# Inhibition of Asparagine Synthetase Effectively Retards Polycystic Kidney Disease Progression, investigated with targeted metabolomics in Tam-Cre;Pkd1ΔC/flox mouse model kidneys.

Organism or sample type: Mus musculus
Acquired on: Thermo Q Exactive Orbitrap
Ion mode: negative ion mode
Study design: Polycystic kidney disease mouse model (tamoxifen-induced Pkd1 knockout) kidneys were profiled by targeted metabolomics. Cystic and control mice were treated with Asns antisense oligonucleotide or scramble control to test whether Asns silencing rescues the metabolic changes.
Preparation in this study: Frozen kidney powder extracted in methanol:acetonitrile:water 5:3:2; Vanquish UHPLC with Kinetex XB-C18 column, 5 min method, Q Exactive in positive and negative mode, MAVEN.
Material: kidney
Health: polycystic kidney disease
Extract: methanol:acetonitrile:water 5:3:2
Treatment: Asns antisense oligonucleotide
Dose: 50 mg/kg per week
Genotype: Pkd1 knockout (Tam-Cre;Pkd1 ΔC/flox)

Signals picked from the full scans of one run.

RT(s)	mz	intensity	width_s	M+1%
37	382.100	3.7e5	1	-
37	191.056	3.7e5	2	-
37	162.842	3.5e5	2	-
37	236.078	3.4e5	2	-
37	450.092	3.1e5	2	-
37	259.013	3.1e5	2	-
37	319.034	2.9e5	2	-
37	209.067	2.8e5	2	-
37	434.098	2.7e5	2	-
37	165.837	2.5e5	2	-
37	226.996	2.2e5	2	-
37	163.840	1.9e5	2	-
37	105.019	1.9e5	2	-
37	275.114	1.8e5	4	-
37	216.088	1.8e5	3	-
37	154.928	1.7e5	2	-
37	215.067	1.7e5	3	-
37	297.005	1.5e5	2	-
37	391.109	1.4e5	2	-
37	72.943	1.3e5	1	-
37	166.835	1.3e5	1	-
37	342.060	1.3e5	1	-
37	195.976	1.3e5	1	-
37	262.987	1.2e5	2	-
37	344.075	1.2e5	1	-
37	248.060	1.2e5	2	-
37	378.013	1.2e5	1	-
37	222.968	1.2e5	2	-
37	185.022	1.2e5	2	-
37	140.976	1.1e5	1	-
37	222.044	1.0e5	2	-
37	210.983	8.6e4	1	-
37	275.125	8.0e4	2	-
37	284.045	8.0e4	1	-
37	90.029	7.2e4	1	-
37	293.069	7.7e5	2	-
37	233.047	6.0e5	2	-
37	152.996	4.2e5	2	-
37	301.024	4.0e5	2	-
37	369.083	4.0e5	1	-
37	329.112	3.8e5	2	-
37	212.023	3.5e5	2	-
37	82.972	3.0e5	2	-
37	164.840	2.9e5	1	-
37	292.086	2.8e5	1	-
37	207.051	2.8e5	2	-
37	341.088	2.6e5	1	-
37	208.986	2.3e5	2	-
37	220.083	2.3e5	2	-
37	94.981	2.1e5	2	-
37	94.925	2.0e5	2	-
37	572.080	1.7e5	2	-
37	835.284	1.5e5	2	56
37	142.973	1.5e5	1	-
37	291.018	1.4e5	1	-
37	277.074	1.3e5	1	-
37	213.077	1.2e5	2	-
37	289.037	1.2e5	1	-
37	317.018	1.2e5	2	-
37	102.020	1.1e5	8	-
37	339.093	1.0e5	1	-
37	376.101	9.7e4	2	-
37	186.046	7.9e5	1	-
37	380.062	5.2e5	1	-
37	141.965	4.0e5	1	-
37	175.989	3.0e5	1	-
37	237.989	2.9e5	2	-
37	72.993	2.4e5	2	-
37	157.025	2.3e5	1	-
37	469.126	2.2e5	2	-
37	229.002	2.2e5	2	-
37	689.226	2.2e5	2	-
37	153.869	2.1e5	2	-
37	281.027	2.1e5	1	-
37	182.006	1.9e5	2	-
37	323.098	1.9e5	1	-
37	290.088	1.9e5	2	-
37	221.012	1.8e5	1	-
37	747.268	1.7e5	1	-
37	445.017	1.6e5	2	-
37	70.946	1.5e5	1	-
37	294.029	1.2e5	2	-
37	174.017	1.2e5	2	-
37	290.071	1.1e5	2	-
37	315.096	1.1e5	1	-
37	197.808	1.0e5	3	-
37	201.077	9.9e4	2	-
37	211.061	9.5e4	1	-
37	182.013	8.4e4	2	-
37	313.115	6.5e4	2	-
38	152.002	7.7e5	1	-
38	401.101	7.2e5	1	-
38	190.072	6.8e5	1	-
38	266.067	5.8e5	1	-
38	203.067	5.1e5	3	-
38	158.046	4.8e5	2	-
38	116.035	4.3e5	2	-
38	159.030	4.1e5	6	-
38	92.928	3.1e5	2	-
38	126.020	3.1e5	2	-
